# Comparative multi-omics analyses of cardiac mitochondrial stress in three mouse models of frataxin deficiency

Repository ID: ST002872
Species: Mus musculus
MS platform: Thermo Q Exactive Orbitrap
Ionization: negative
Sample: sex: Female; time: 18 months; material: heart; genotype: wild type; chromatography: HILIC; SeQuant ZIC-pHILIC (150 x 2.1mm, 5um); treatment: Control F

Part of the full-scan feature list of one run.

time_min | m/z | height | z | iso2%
15.21 | 130.042 | 5.5e4 | - | -
15.21 | 196.025 | 1.8e4 | - | -
15.23 | 138.039 | 1.7e4 | - | -
15.23 | 149.989 | 1.6e4 | - | -
15.25 | 422.088 | 6.7e4 | - | -
15.25 | 148.023 | 2.4e4 | - | -
15.25 | 121.004 | 1.7e4 | - | -
15.25 | 137.072 | 1.5e4 | - | -
15.28 | 169.098 | 1.8e4 | - | -
15.28 | 485.199 | 1.7e4 | - | -
15.30 | 125.061 | 1.8e4 | - | -
15.30 | 199.061 | 1.5e4 | - | -
15.32 | 484.049 | 8.1e4 | 1 | -
15.32 | 582.026 | 1.8e4 | - | -
15.34 | 83.014 | 1.6e4 | - | -
15.36 | 130.061 | 2.9e4 | - | -
15.36 | 112.990 | 2.2e4 | - | -
15.36 | 560.044 | 2.2e4 | - | -
15.36 | 191.046 | 1.8e4 | - | -
15.39 | 187.015 | 1.6e4 | - | -
15.41 | 121.040 | 2.8e4 | - | -
15.41 | 181.947 | 1.9e4 | - | -
15.41 | 394.906 | 1.6e4 | - | -
15.43 | 119.024 | 2.1e4 | - | -
15.45 | 276.940 | 1.8e4 | - | -
15.47 | 323.146 | 3.4e4 | - | -
15.47 | 320.978 | 2.0e4 | - | -
15.47 | 225.062 | 1.7e4 | - | -
15.47 | 261.017 | 1.6e4 | - | -
15.50 | 143.991 | 2.0e4 | - | -
15.52 | 154.966 | 6.3e4 | - | -
15.52 | 130.042 | 4.6e4 | - | -
15.52 | 114.030 | 2.5e4 | - | -
15.52 | 213.026 | 1.7e4 | - | -
15.52 | 327.114 | 1.6e4 | - | -
15.52 | 143.054 | 1.6e4 | - | -
15.54 | 116.983 | 5.2e4 | - | -
15.54 | 174.020 | 1.7e4 | - | -
15.56 | 135.020 | 3.1e4 | - | -
15.56 | 76.012 | 2.9e4 | - | -
15.58 | 128.018 | 2.3e4 | - | -
15.58 | 140.072 | 1.9e4 | - | -
15.58 | 336.887 | 1.6e4 | - | -
15.58 | 185.057 | 1.5e4 | - | -
15.61 | 137.072 | 1.5e4 | - | -
15.63 | 181.050 | 2.4e4 | - | -
15.63 | 197.045 | 2.2e4 | - | -
15.63 | 132.057 | 1.6e4 | - | -
15.63 | 183.041 | 1.5e4 | - | -
15.65 | 130.042 | 4.7e4 | - | -
15.65 | 163.061 | 1.9e4 | - | -
15.67 | 114.030 | 2.6e4 | - | -
15.67 | 119.025 | 2.2e4 | - | -
15.69 | 180.041 | 1.9e4 | - | -
15.69 | 112.989 | 1.9e4 | - | -
15.69 | 166.018 | 1.7e4 | - | -
15.69 | 183.103 | 1.6e4 | - | -
15.71 | 168.005 | 1.9e4 | - | -
15.71 | 145.104 | 1.5e4 | - | -
15.74 | 137.987 | 1.9e4 | - | -
15.74 | 156.925 | 1.5e4 | - | -
15.78 | 98.967 | 4.8e4 | - | -
15.78 | 170.997 | 1.6e4 | - | -
15.78 | 206.004 | 1.6e4 | - | -
15.80 | 227.101 | 9.1e4 | - | -
15.80 | 203.057 | 3.6e4 | - | -
15.80 | 150.001 | 3.3e4 | - | -
15.80 | 303.088 | 2.4e4 | - | -
15.80 | 117.023 | 2.1e4 | - | -
15.80 | 313.186 | 2.0e4 | - | -
15.80 | 169.025 | 2.0e4 | - | -
15.80 | 112.990 | 1.9e4 | - | -
15.80 | 208.935 | 1.8e4 | - | -
15.80 | 385.016 | 1.8e4 | - | -
15.80 | 213.085 | 1.7e4 | - | -
15.80 | 115.921 | 1.6e4 | - | -
15.80 | 287.110 | 1.5e4 | - | -
15.82 | 265.057 | 8.0e4 | - | -
15.82 | 347.060 | 3.1e4 | - | -
15.82 | 121.041 | 2.9e4 | - | -
15.82 | 231.006 | 2.5e4 | - | -
15.82 | 160.061 | 2.1e4 | - | -
15.82 | 128.040 | 1.6e4 | - | -
15.84 | 156.005 | 6.1e4 | - | -
15.84 | 146.095 | 1.9e4 | - | -
15.84 | 175.061 | 1.9e4 | - | -
15.84 | 166.062 | 1.8e4 | - | -
15.84 | 146.036 | 1.5e4 | - | -
15.87 | 154.928 | 4.4e4 | - | -
15.87 | 111.028 | 3.4e4 | - | -
15.87 | 276.109 | 2.4e4 | - | -
15.87 | 234.872 | 2.1e4 | - | -
15.87 | 100.012 | 2.1e4 | - | -
15.87 | 237.871 | 2.1e4 | - | -
15.87 | 167.071 | 1.8e4 | - | -
15.87 | 230.076 | 1.8e4 | - | -
15.87 | 239.871 | 1.6e4 | - | -
15.87 | 601.009 | 1.6e4 | - | -
15.87 | 173.057 | 1.5e4 | - | -
15.89 | 579.027 | 7.3e4 | 1 | -
15.89 | 237.124 | 3.1e4 | - | -
15.89 | 240.871 | 2.8e4 | - | -
15.89 | 162.893 | 2.2e4 | - | -
15.89 | 131.054 | 2.0e4 | - | -
15.89 | 160.893 | 1.7e4 | - | -
15.89 | 199.061 | 1.5e4 | - | -
15.91 | 238.870 | 2.2e4 | - | -
15.91 | 231.087 | 1.6e4 | - | -
15.91 | 159.894 | 1.6e4 | - | -
15.93 | 289.010 | 3.1e4 | - | -
15.93 | 157.025 | 1.6e4 | - | -
15.93 | 157.033 | 1.5e4 | - | -
15.95 | 136.015 | 1.7e4 | - | -
15.95 | 177.092 | 1.6e4 | - | -
15.95 | 312.903 | 1.5e4 | - | -
15.95 | 162.077 | 1.5e4 | - | -
15.97 | 270.102 | 5.8e4 | - | -
15.97 | 298.932 | 1.9e4 | - | -
16.00 | 112.990 | 2.0e4 | - | -
16.00 | 128.040 | 1.5e4 | - | -
16.04 | 120.045 | 1.9e4 | - | -
16.04 | 119.947 | 1.7e4 | - | -
16.04 | 327.114 | 1.7e4 | - | -
16.04 | 166.054 | 1.5e4 | - | -
16.04 | 185.155 | 1.5e4 | - | -
16.11 | 112.990 | 1.8e4 | - | -
16.11 | 196.895 | 1.5e4 | - | -
16.13 | 121.041 | 3.2e4 | - | -
16.13 | 112.982 | 1.9e4 | - | -
16.17 | 377.005 | 1.6e4 | - | -
16.19 | 114.030 | 2.5e4 | - | -
16.19 | 132.982 | 2.2e4 | - | -
16.19 | 235.953 | 2.1e4 | - | -
16.19 | 193.062 | 1.6e4 | - | -
16.22 | 139.040 | 4.4e4 | - | -
16.22 | 174.102 | 2.7e4 | - | -
16.22 | 201.077 | 2.2e4 | - | -
16.24 | 120.035 | 3.4e4 | - | -
16.24 | 231.063 | 3.3e4 | - | -
16.24 | 155.010 | 2.0e4 | - | -
16.24 | 375.066 | 2.0e4 | - | -
16.24 | 191.046 | 2.0e4 | - | -
16.24 | 198.077 | 1.7e4 | - | -
16.24 | 391.040 | 1.7e4 | - | -
16.24 | 284.268 | 1.5e4 | - | -
16.26 | 271.081 | 4.9e4 | - | -
16.26 | 112.990 | 1.9e4 | - | -
16.26 | 331.093 | 1.8e4 | - | -
16.28 | 241.092 | 2.7e4 | - | -
16.28 | 128.010 | 1.9e4 | - | -
16.28 | 213.067 | 1.8e4 | - | -
16.30 | 239.140 | 1.9e4 | - | -
16.32 | 255.107 | 1.1e5 | - | -
16.32 | 244.985 | 1.6e4 | - | -
16.35 | 131.082 | 1.1e5 | - | -
16.35 | 293.063 | 5.1e4 | - | -
16.35 | 209.081 | 3.0e4 | - | -
16.35 | 119.025 | 2.6e4 | - | -
16.35 | 347.216 | 1.9e4 | - | -
16.35 | 369.198 | 1.6e4 | - | -
16.35 | 89.046 | 1.6e4 | - | -
16.35 | 174.019 | 1.5e4 | - | -
16.35 | 385.533 | 1.5e4 | - | -
16.37 | 149.061 | 6.6e4 | - | -
16.37 | 337.111 | 3.2e4 | - | -
16.37 | 170.082 | 2.0e4 | - | -
16.37 | 137.072 | 1.5e4 | - | -
16.37 | 114.990 | 1.5e4 | - | -
16.39 | 173.045 | 2.9e4 | - | -
16.39 | 163.061 | 1.8e4 | - | -
16.39 | 225.062 | 1.7e4 | - | -
16.39 | 187.015 | 1.5e4 | - | -
16.41 | 186.041 | 1.9e4 | - | -
16.41 | 195.041 | 1.9e4 | - | -
16.43 | 160.040 | 3.1e4 | - | -
16.43 | 119.025 | 2.2e4 | - | -
16.43 | 205.025 | 1.9e4 | - | -
16.43 | 112.989 | 1.9e4 | - | -
16.43 | 160.935 | 1.5e4 | - | -
16.45 | 196.903 | 4.2e4 | - | -
16.45 | 177.032 | 3.4e4 | - | -
16.45 | 92.034 | 2.7e4 | - | -
16.45 | 112.981 | 2.1e4 | - | -
16.45 | 206.046 | 1.7e4 | - | -
16.45 | 167.071 | 1.7e4 | - | -
16.45 | 138.890 | 1.5e4 | - | -
16.45 | 211.098 | 1.5e4 | - | -
16.45 | 143.054 | 1.5e4 | - | -
16.45 | 196.025 | 1.5e4 | - | -
16.48 | 145.041 | 2.2e4 | - | -
16.50 | 198.077 | 1.8e4 | - | -
16.52 | 188.035 | 2.2e4 | - | -
16.52 | 231.087 | 1.7e4 | - | -
16.52 | 222.077 | 1.6e4 | - | -
16.52 | 183.103 | 1.5e4 | - | -
16.54 | 272.883 | 8.7e4 | - | -
16.54 | 121.040 | 2.8e4 | - | -
16.54 | 177.092 | 1.7e4 | - | -
16.54 | 166.994 | 1.5e4 | - | -
16.56 | 132.900 | 7.1e4 | - | -
16.56 | 276.109 | 1.8e4 | - | -
16.59 | 195.906 | 1.5e5 | - | -
16.59 | 137.892 | 6.0e4 | - | -
16.59 | 118.927 | 4.6e4 | - | -
16.59 | 153.056 | 3.0e4 | - | -
16.59 | 162.983 | 1.8e4 | - | -
16.59 | 199.061 | 1.6e4 | - | -
16.59 | 194.989 | 1.6e4 | - | -
16.61 | 114.934 | 8.3e4 | - | -
16.61 | 161.914 | 1.8e4 | - | -
16.61 | 160.061 | 1.8e4 | - | -
16.63 | 391.533 | 5.7e4 | - | -
16.63 | 216.854 | 5.1e4 | - | -
16.65 | 196.895 | 2.5e4 | - | -
16.65 | 163.999 | 1.6e4 | - | -
16.65 | 358.942 | 1.5e4 | - | -
16.65 | 118.933 | 1.5e4 | - | -
16.67 | 273.883 | 2.0e4 | - | -
16.67 | 125.061 | 1.8e4 | - | -
16.67 | 181.947 | 1.6e4 | - | -
16.67 | 205.072 | 1.6e4 | - | -
16.67 | 167.071 | 1.5e4 | - | -
16.70 | 192.911 | 5.1e4 | - | -
16.70 | 110.044 | 2.1e4 | - | -
16.72 | 250.948 | 3.2e4 | - | -
16.72 | 137.940 | 1.9e4 | - | -
16.72 | 276.941 | 1.6e4 | - | -
16.72 | 196.910 | 1.6e4 | - | -
16.74 | 125.044 | 2.5e4 | - | -
16.76 | 214.981 | 4.6e4 | - | -
16.78 | 149.024 | 6.8e4 | - | -
16.78 | 119.025 | 1.9e4 | - | -
16.78 | 196.984 | 1.8e4 | - | -
16.78 | 195.077 | 1.6e4 | - | -
16.78 | 183.041 | 1.5e4 | - | -
16.80 | 137.044 | 2.1e4 | - | -
16.80 | 207.066 | 1.6e4 | - | -
16.83 | 99.926 | 1.5e4 | - | -
16.85 | 312.903 | 1.9e4 | - | -
16.85 | 154.034 | 1.8e4 | - | -
16.87 | 187.010 | 4.5e4 | - | -
16.87 | 328.925 | 4.5e4 | - | -
16.87 | 89.046 | 1.5e4 | - | -
16.89 | 256.991 | 7.1e4 | - | -
16.89 | 406.902 | 2.1e4 | - | -
16.89 | 119.025 | 2.1e4 | - | -
16.89 | 211.134 | 1.8e4 | - | -
16.91 | 106.023 | 2.1e4 | - | -
16.91 | 138.039 | 1.9e4 | - | -
16.91 | 157.025 | 1.7e4 | - | -
16.91 | 171.041 | 1.7e4 | - | -
16.94 | 291.027 | 5.7e4 | - | -
16.94 | 161.024 | 4.5e4 | - | -
16.94 | 177.055 | 1.9e4 | - | -
16.94 | 334.969 | 1.8e4 | - | -
16.96 | 111.045 | 2.5e4 | - | -
16.96 | 114.030 | 2.5e4 | - | -
17.00 | 283.029 | 3.2e4 | - | -
17.00 | 121.041 | 2.8e4 | - | -
17.00 | 192.958 | 2.5e4 | - | -
17.00 | 239.060 | 1.6e4 | - | -
17.00 | 184.938 | 1.5e4 | - | -
17.02 | 119.025 | 2.2e4 | - | -
17.02 | 152.072 | 2.2e4 | - | -
17.02 | 160.070 | 1.6e4 | - | -
17.02 | 166.994 | 1.6e4 | - | -
17.05 | 152.035 | 1.4e5 | - | -
17.05 | 112.990 | 1.9e4 | - | -
17.05 | 193.050 | 1.7e4 | - | -
17.05 | 187.134 | 1.6e4 | - | -
17.07 | 222.028 | 5.3e4 | - | -
17.07 | 213.186 | 1.6e4 | - | -
17.07 | 183.103 | 1.5e4 | - | -
17.09 | 394.906 | 2.4e4 | - | -
17.09 | 244.985 | 1.7e4 | - | -
17.11 | 130.042 | 5.0e4 | - | -
17.11 | 175.040 | 2.1e4 | - | -
17.13 | 158.939 | 1.9e4 | - | -
17.16 | 157.033 | 1.8e4 | - | -
17.16 | 199.061 | 1.5e4 | - | -
17.16 | 162.077 | 1.5e4 | - | -
17.18 | 105.038 | 3.0e4 | - | -
17.18 | 89.027 | 2.9e4 | - | -
17.18 | 190.026 | 1.8e4 | - | -
17.18 | 179.071 | 1.7e4 | - | -
17.18 | 358.942 | 1.5e4 | - | -
17.20 | 164.998 | 9.7e4 | - | -
17.20 | 292.958 | 5.0e4 | - | -
17.20 | 180.041 | 1.6e4 | - | -
17.22 | 202.987 | 8.3e4 | - | -
17.22 | 219.007 | 1.9e4 | - | -
17.24 | 298.932 | 2.2e4 | - | -
17.24 | 119.025 | 2.0e4 | - | -
17.24 | 185.057 | 1.8e4 | - | -
17.24 | 193.050 | 1.6e4 | - | -
17.24 | 125.061 | 1.6e4 | - | -
17.27 | 125.024 | 1.1e5 | - | -
17.27 | 263.035 | 9.5e4 | - | -
17.27 | 391.021 | 6.9e4 | - | -
17.27 | 138.028 | 2.9e4 | - | -
17.27 | 204.030 | 2.5e4 | - | -
17.27 | 163.061 | 1.7e4 | - | -
17.27 | 83.014 | 1.7e4 | - | -
17.27 | 377.005 | 1.6e4 | - | -
17.27 | 166.062 | 1.6e4 | - | -
17.29 | 174.019 | 1.6e4 | - | -
17.31 | 261.017 | 3.2e4 | - | -
17.31 | 276.941 | 1.6e4 | - | -
17.33 | 91.004 | 1.2e5 | - | -
17.35 | 180.017 | 2.9e4 | - | -
17.35 | 115.023 | 2.4e4 | - | -
17.35 | 205.072 | 1.9e4 | - | -
17.35 | 246.960 | 1.9e4 | - | -
17.35 | 211.098 | 1.5e4 | - | -
17.38 | 177.034 | 2.6e4 | - | -
17.38 | 191.010 | 1.6e4 | - | -
17.40 | 207.009 | 1.4e5 | - | -
17.40 | 109.029 | 1.1e5 | - | -
17.40 | 150.056 | 6.6e4 | - | -
17.40 | 135.031 | 3.8e4 | - | -
17.40 | 177.032 | 3.5e4 | - | -
17.40 | 249.020 | 2.4e4 | - | -
17.40 | 119.025 | 2.2e4 | - | -
17.40 | 106.023 | 1.7e4 | - | -
17.42 | 305.023 | 3.6e4 | - | -
17.42 | 169.025 | 1.9e4 | - | -
17.42 | 167.071 | 1.8e4 | - | -
17.42 | 365.032 | 1.7e4 | - | -
17.44 | 381.009 | 2.8e4 | - | -
17.44 | 163.999 | 1.9e4 | - | -
17.44 | 243.062 | 1.8e4 | - | -
17.44 | 406.902 | 1.6e4 | - | -
17.46 | 121.031 | 9.4e4 | 1 | -
17.46 | 94.030 | 8.8e4 | - | -
17.46 | 118.030 | 2.3e4 | - | -
17.46 | 120.045 | 1.9e4 | - | -
17.46 | 137.072 | 1.8e4 | - | -
17.46 | 235.046 | 1.6e4 | - | -
17.48 | 137.003 | 1.1e5 | - | -
17.48 | 143.991 | 4.6e4 | - | -
17.48 | 118.969 | 4.1e4 | - | -
17.48 | 119.025 | 2.2e4 | - | -
17.48 | 84.991 | 2.1e4 | - | -
17.48 | 211.134 | 1.5e4 | - | -
17.48 | 114.990 | 1.5e4 | - | -
17.51 | 99.006 | 1.4e5 | - | -
17.51 | 116.972 | 1.1e5 | - | -
17.51 | 146.966 | 8.6e4 | - | -
17.51 | 260.976 | 5.3e4 | - | -
17.51 | 299.006 | 4.9e4 | - | -
17.51 | 130.061 | 3.2e4 | - | -
17.51 | 246.981 | 2.6e4 | - | -
17.51 | 364.961 | 2.1e4 | - | -
17.51 | 209.004 | 2.0e4 | - | -
17.51 | 204.971 | 1.6e4 | - | -
